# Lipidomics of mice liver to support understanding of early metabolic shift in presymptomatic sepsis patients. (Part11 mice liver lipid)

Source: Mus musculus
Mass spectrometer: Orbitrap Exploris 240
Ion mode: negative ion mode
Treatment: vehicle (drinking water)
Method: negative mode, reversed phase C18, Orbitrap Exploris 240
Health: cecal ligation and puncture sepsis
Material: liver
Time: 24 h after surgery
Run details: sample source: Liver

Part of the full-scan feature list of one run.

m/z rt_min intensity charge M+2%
225.897 0.44 4.6e5 - -
215.868 0.44 4.5e5 - -
217.866 0.44 2.9e5 - -
229.920 0.44 2.2e5 - -
352.854 0.44 2.1e5 - -
229.874 0.44 2.0e5 - -
231.918 0.44 1.9e5 - -
231.932 0.44 1.8e5 - -
239.903 0.44 1.4e5 - -
365.884 0.44 1.4e5 - -
313.968 0.44 1.3e5 - -
489.829 0.44 1.0e5 - -
512.167 0.44 7.9e4 - -
246.965 0.44 7.8e4 - -
252.927 0.44 7.8e4 - -
205.840 0.54 4.8e5 - -
257.819 0.54 3.8e5 - -
255.822 0.54 3.8e5 - -
209.834 0.54 1.6e5 - -
494.106 0.54 1.0e5 - -
223.840 0.54 9.4e4 - -
297.869 0.54 9.2e4 - -
303.939 0.54 8.4e4 - -
492.109 0.54 8.3e4 - -
263.889 0.54 7.8e4 - -
219.950 0.55 9.7e4 - -
267.073 0.56 1.0e5 - -
394.891 0.57 2.9e5 - -
248.960 0.57 2.4e5 - -
410.865 0.57 2.3e5 - -
264.934 0.57 2.1e5 - -
378.917 0.57 2.0e5 - -
294.954 0.57 1.8e5 1 -
243.062 0.57 1.5e5 - -
478.853 0.57 1.5e5 - -
348.895 0.57 1.5e5 - -
546.840 0.57 1.3e5 - -
462.879 0.57 1.3e5 - -
332.922 0.57 1.2e5 - -
630.802 0.57 1.2e5 - -
614.828 0.57 9.8e4 - -
714.764 0.57 9.5e4 - -
362.941 0.57 9.2e4 - -
416.883 0.57 8.8e4 - -
698.789 0.57 8.3e4 - -
500.845 0.57 7.4e4 - -
226.966 0.58 3.0e5 1 -
310.931 0.58 2.2e5 - -
326.904 0.58 2.0e5 - -
258.917 0.58 1.4e5 - -
562.814 0.58 1.2e5 - -
608.811 0.58 1.1e5 - -
280.908 0.58 9.8e4 - -
426.839 0.58 9.4e4 - -
646.777 0.58 9.0e4 - -
342.878 0.58 8.4e4 - -
692.772 0.58 8.3e4 - -
494.827 0.58 7.5e4 - -
624.786 0.58 7.4e4 - -
540.824 0.59 9.0e4 - -
592.837 0.59 8.1e4 - -
472.836 0.59 7.6e4 - -
676.798 0.59 7.5e4 - -
456.862 0.60 1.8e5 - -
415.025 0.61 1.1e5 - -
524.849 0.61 1.1e5 - -
654.807 0.61 8.1e4 - -
272.959 0.62 1.5e5 1 -
228.960 0.63 3.8e5 - -
230.958 0.63 1.8e5 - -
251.966 0.63 1.1e5 - -
223.028 0.64 4.8e5 - -
342.992 0.64 1.4e5 - -
329.927 0.64 1.2e5 - -
290.933 0.64 7.9e4 - -
219.060 0.64 7.4e4 - -
299.934 0.65 2.0e5 - -
375.932 0.65 1.0e5 - -
309.963 0.65 9.3e4 - -
289.906 0.65 8.5e4 - -
301.931 0.65 7.7e4 - -
533.312 0.69 2.5e5 1 -
254.957 0.69 1.0e5 - -
215.868 0.69 8.9e4 - -
403.946 0.70 1.7e5 - -
234.761 0.70 1.6e5 - -
221.842 0.70 1.6e5 - -
413.975 0.70 8.9e4 - -
321.059 0.70 8.6e4 - -
405.942 0.70 7.9e4 - -
323.970 0.71 4.3e5 - -
219.845 0.71 2.4e5 - -
297.047 0.71 2.2e5 - -
325.967 0.71 2.0e5 - -
267.002 0.71 1.7e5 - -
304.958 0.71 1.4e5 - -
420.250 0.73 2.3e5 - -
374.245 0.73 1.4e5 - -
518.833 0.73 1.2e5 - -
433.964 0.74 4.3e5 1 -
384.950 0.74 3.2e5 - -
530.042 0.74 3.1e5 - -
297.107 0.74 3.0e5 - -
338.984 0.74 2.9e5 - -
382.949 0.74 2.2e5 - -
400.944 0.74 2.0e5 - -
339.056 0.74 2.0e5 - -
370.044 0.74 1.8e5 - -
638.833 0.74 1.8e5 - -
397.945 0.74 1.8e5 - -
353.013 0.74 1.7e5 - -
447.058 0.74 1.5e5 - -
418.894 0.74 1.4e5 - -
361.929 0.74 1.0e5 - -
253.773 0.74 9.8e4 - -
305.917 0.74 8.8e4 - -
356.923 0.74 8.1e4 - -
241.056 0.75 4.5e5 - -
240.059 0.75 4.5e5 - -
396.959 0.75 4.4e5 1 -
434.872 0.75 3.5e5 - -
203.074 0.75 3.1e5 - -
502.859 0.75 3.1e5 - -
201.071 0.75 2.7e5 - -
398.039 0.75 2.5e5 - -
570.846 0.75 2.4e5 - -
456.991 0.75 2.2e5 - -
531.043 0.75 2.0e5 - -
549.090 0.75 1.8e5 - -
369.080 0.75 1.7e5 - -
225.008 0.75 1.7e5 - -
378.951 0.75 1.6e5 - -
568.015 0.75 1.5e5 - -
417.960 0.75 1.4e5 - -
227.495 0.75 1.3e5 - -
576.043 0.75 1.3e5 - -
641.297 0.75 1.3e5 - -
381.950 0.75 1.3e5 - -
632.816 0.75 1.3e5 - -
520.832 0.75 1.1e5 - -
486.881 0.75 1.1e5 - -
700.804 0.75 9.8e4 - -
586.820 0.75 9.8e4 - -
452.966 0.75 9.7e4 - -
378.858 0.75 9.4e4 - -
424.911 0.75 9.0e4 - -
576.864 0.75 8.1e4 - -
423.016 0.76 3.4e5 - -
371.957 0.76 3.1e5 - -
381.986 0.76 3.1e5 - -
431.026 0.76 3.1e5 - -
367.918 0.76 2.3e5 - -
328.956 0.76 2.3e5 - -
377.947 0.76 1.9e5 - -
368.006 0.76 1.9e5 - -
321.904 0.76 1.4e5 - -
564.829 0.76 1.3e5 - -
394.039 0.76 1.3e5 - -
359.021 0.76 1.2e5 - -
297.153 0.76 1.2e5 - -
616.839 0.76 8.4e4 - -
386.931 0.77 1.9e5 - -
310.870 0.77 1.4e5 - -
388.927 0.77 1.1e5 - -
306.909 0.77 9.7e4 - -
330.953 0.77 8.6e4 - -
232.764 0.79 2.2e5 - -
289.938 0.79 8.6e4 - -
230.766 0.80 1.4e5 - -
255.770 0.80 1.1e5 - -
278.908 0.80 8.3e4 - -
257.768 0.80 7.7e4 - -
373.039 0.82 4.7e5 1 17
409.930 0.82 2.0e5 - -
419.958 0.82 1.4e5 - -
411.927 0.82 1.4e5 - -
451.016 0.82 1.2e5 - -
415.086 0.82 1.2e5 - -
401.898 0.82 9.0e4 - -
568.268 0.84 1.2e5 - -
325.997 0.84 1.1e5 - -
327.994 0.84 8.5e4 - -
414.995 0.84 8.5e4 - -
461.001 0.85 1.6e5 - -
619.289 0.85 1.1e5 - -
459.040 0.86 2.4e5 1 26
299.026 0.86 7.7e4 - -
479.030 0.87 2.5e5 1 -
470.978 0.87 2.3e5 1 -
473.054 0.87 2.0e5 - -
497.035 0.87 1.8e5 - -
401.052 0.87 1.7e5 - -
460.950 0.87 1.7e5 - -
497.955 0.87 1.6e5 1 55
441.937 0.87 1.5e5 - -
396.001 0.87 1.5e5 - -
445.977 0.87 1.4e5 - -
421.226 0.87 1.1e5 - -
403.048 0.87 1.0e5 - -
507.983 0.87 1.0e5 - -
442.025 0.87 9.4e4 - -
462.947 0.87 8.0e4 - -
555.272 0.87 8.0e4 - -
590.833 0.87 8.0e4 - -
388.155 0.88 4.4e5 1 -
313.078 0.88 2.5e5 - -
586.315 0.88 1.8e5 - -
451.967 0.88 1.3e5 - -
297.047 0.88 1.3e5 1 -
425.925 0.91 1.9e5 - -
423.927 0.92 2.6e5 - -
443.985 0.92 2.1e5 - -
562.315 0.94 1.5e5 1 -
401.052 0.96 7.6e4 - -
502.138 0.97 9.5e4 - -
342.051 0.97 7.6e4 - -
810.275 0.98 2.9e5 1 -
664.293 0.98 2.0e5 1 -
872.246 0.98 1.6e5 - -
748.305 0.98 1.6e5 - -
501.099 0.98 1.6e5 - -
940.233 0.98 1.5e5 - -
552.309 0.98 1.4e5 - -
604.299 0.98 1.3e5 - -
728.300 0.98 1.2e5 - -
878.263 0.98 1.2e5 - -
758.260 0.98 9.7e4 - -
800.248 0.98 8.8e4 - -
211.949 0.98 8.7e4 - -
602.302 0.99 2.3e5 - -
489.050 1.02 4.5e5 - -
313.079 1.02 2.4e5 1 21
284.950 1.02 7.4e4 - -
654.236 1.03 5.0e5 1 -
592.266 1.03 4.8e5 - -
718.288 1.03 2.6e5 - -
722.223 1.03 2.3e5 - -
640.247 1.03 2.2e5 - -
660.253 1.03 1.2e5 - -
622.245 1.03 9.7e4 - -
784.193 1.03 8.4e4 - -
246.965 1.03 8.4e4 - -
258.952 1.03 7.8e4 - -
656.318 1.04 2.3e5 - -
212.946 1.04 7.7e4 - -
389.076 1.05 2.6e5 - -
435.082 1.05 1.8e5 - -
762.275 1.06 3.3e5 1 -
504.309 1.06 2.7e5 - -
475.071 1.06 2.3e5 - -
507.939 1.06 2.2e5 - -
477.067 1.06 2.1e5 - -
515.957 1.06 1.9e5 - -
530.023 1.06 1.9e5 - -
845.164 1.06 1.8e5 - -
554.302 1.06 1.8e5 - -
203.082 1.06 1.6e5 - -
824.246 1.06 1.3e5 - -
390.077 1.06 1.2e5 - -
546.075 1.06 9.7e4 - -
648.291 1.06 9.3e4 - -
222.985 1.06 9.0e4 - -
559.982 1.06 8.0e4 - -
227.493 1.06 7.4e4 - -
571.973 1.07 4.8e5 1 59
828.112 1.07 4.2e5 1 -
582.002 1.07 4.1e5 1 -
373.045 1.07 3.5e5 1 17
547.074 1.07 3.3e5 - -
538.315 1.07 2.5e5 1 -
571.053 1.07 2.2e5 1 -
319.228 1.07 2.2e5 - -
519.995 1.07 2.1e5 - -
544.997 1.07 2.0e5 1 -
548.074 1.07 2.0e5 - -
519.078 1.07 1.9e5 1 -
830.262 1.07 1.5e5 - -
616.292 1.07 1.5e5 1 -
534.968 1.07 1.4e5 - -
560.983 1.07 1.4e5 - -
517.967 1.07 1.3e5 - -
700.305 1.07 1.3e5 - -
201.071 1.07 1.2e5 - -
609.039 1.07 1.1e5 - -
558.982 1.07 1.1e5 - -
678.311 1.07 1.0e5 - -
313.054 1.07 9.1e4 - -
600.007 1.07 8.4e4 - -
892.232 1.07 8.4e4 - -
516.045 1.07 8.2e4 - -
390.873 1.07 8.2e4 - -
595.096 1.07 8.0e4 - -
581.320 1.07 7.4e4 - -
710.259 1.07 7.3e4 - -
630.236 1.08 2.4e5 - -
568.265 1.08 2.0e5 - -
203.074 1.08 1.1e5 - -
698.223 1.08 9.4e4 - -
680.301 1.08 7.8e4 - -
221.155 1.09 9.6e4 - -
526.293 1.11 1.3e5 1 -
544.265 1.11 8.6e4 - -
533.059 1.12 1.1e5 - -
528.273 1.14 9.6e4 1 -
590.346 1.16 3.9e5 1 5
609.038 1.16 2.1e5 1 25
614.346 1.17 7.7e4 - -
507.975 1.25 1.7e5 1 49
283.031 1.25 8.5e4 - -
518.004 1.25 8.0e4 - -
497.946 1.26 7.5e4 - -
207.837 1.27 1.5e5 - -
205.840 1.28 1.5e5 - -
473.283 1.28 1.4e5 1 -
616.362 1.29 7.4e4 - -
489.260 1.31 1.3e5 - -
217.865 1.31 8.7e4 - -
567.350 1.32 4.7e5 - -
744.228 1.32 1.0e5 - -
553.980 1.32 1.0e5 - -
562.012 1.32 1.0e5 - -
738.276 1.33 4.6e5 1 -
346.018 1.33 4.1e5 1 -
532.019 1.33 3.7e5 1 13
1035.662 1.33 3.6e5 1 -
530.302 1.33 3.4e5 1 39
373.045 1.33 3.3e5 - -
592.292 1.33 3.2e5 1 -
676.305 1.33 2.9e5 1 -
228.960 1.33 2.7e5 - -
800.246 1.33 2.6e5 - -
254.957 1.33 2.0e5 - -
252.997 1.33 2.0e5 - -
656.299 1.33 1.7e5 - -
523.988 1.33 1.5e5 1 -
598.289 1.33 1.5e5 - -
676.246 1.33 1.5e5 - -
579.063 1.33 1.5e5 - -
868.233 1.33 1.4e5 - -
557.321 1.33 1.4e5 - -
563.069 1.33 1.3e5 - -
257.955 1.33 1.3e5 - -
551.983 1.33 1.3e5 - -
685.253 1.33 1.2e5 1 -
499.072 1.33 1.2e5 - -
688.261 1.33 1.1e5 - -
1103.650 1.33 1.1e5 - -
274.960 1.33 1.0e5 - -
724.288 1.33 1.0e5 - -
229.874 1.33 1.0e5 - -
689.261 1.33 1.0e5 - -
436.059 1.33 8.9e4 - -
692.279 1.33 8.7e4 - -
426.031 1.33 7.7e4 - -
261.892 1.33 7.7e4 - -
822.235 1.33 7.5e4 - -
297.047 1.34 3.4e5 1 17
204.974 1.34 3.2e5 - -
521.991 1.34 2.7e5 - -
806.262 1.34 1.9e5 1 -
522.992 1.34 1.8e5 - -
306.937 1.34 1.4e5 - -
654.312 1.34 1.4e5 1 -
624.292 1.34 1.3e5 - -
754.245 1.34 1.3e5 - -
660.258 1.34 1.2e5 - -
465.247 1.34 1.1e5 - -
728.246 1.34 1.1e5 - -
936.219 1.34 1.0e5 - -
786.259 1.34 8.7e4 - -
502.138 1.36 1.0e5 - -
581.958 1.38 1.9e5 - -
447.064 1.39 1.3e5 - -
225.008 1.39 9.0e4 - -
343.995 1.39 8.3e4 - -
520.266 1.40 4.3e5 1 -
568.247 1.40 2.1e5 - -
588.253 1.40 1.6e5 - -
633.000 1.40 1.6e5 - -
634.002 1.40 1.5e5 3 -
650.223 1.40 1.5e5 - -
592.362 1.40 9.5e4 - -
227.493 1.40 9.2e4 - -
616.095 1.40 8.9e4 - -
421.226 1.40 8.3e4 - -
520.832 1.40 7.4e4 - -
645.073 1.41 4.7e5 1 28
551.086 1.41 4.1e5 1 27
203.087 1.41 3.8e5 - -
549.090 1.41 3.6e5 1 -
593.097 1.41 3.5e5 1 37
497.092 1.41 3.5e5 1 -
373.045 1.41 3.3e5 - -
619.016 1.41 2.7e5 1 -
656.020 1.41 2.6e5 1 50
594.014 1.41 2.3e5 1 -
635.001 1.41 2.2e5 - -
241.057 1.41 2.1e5 - -
224.028 1.41 2.1e5 - -
240.059 1.41 2.1e5 - -
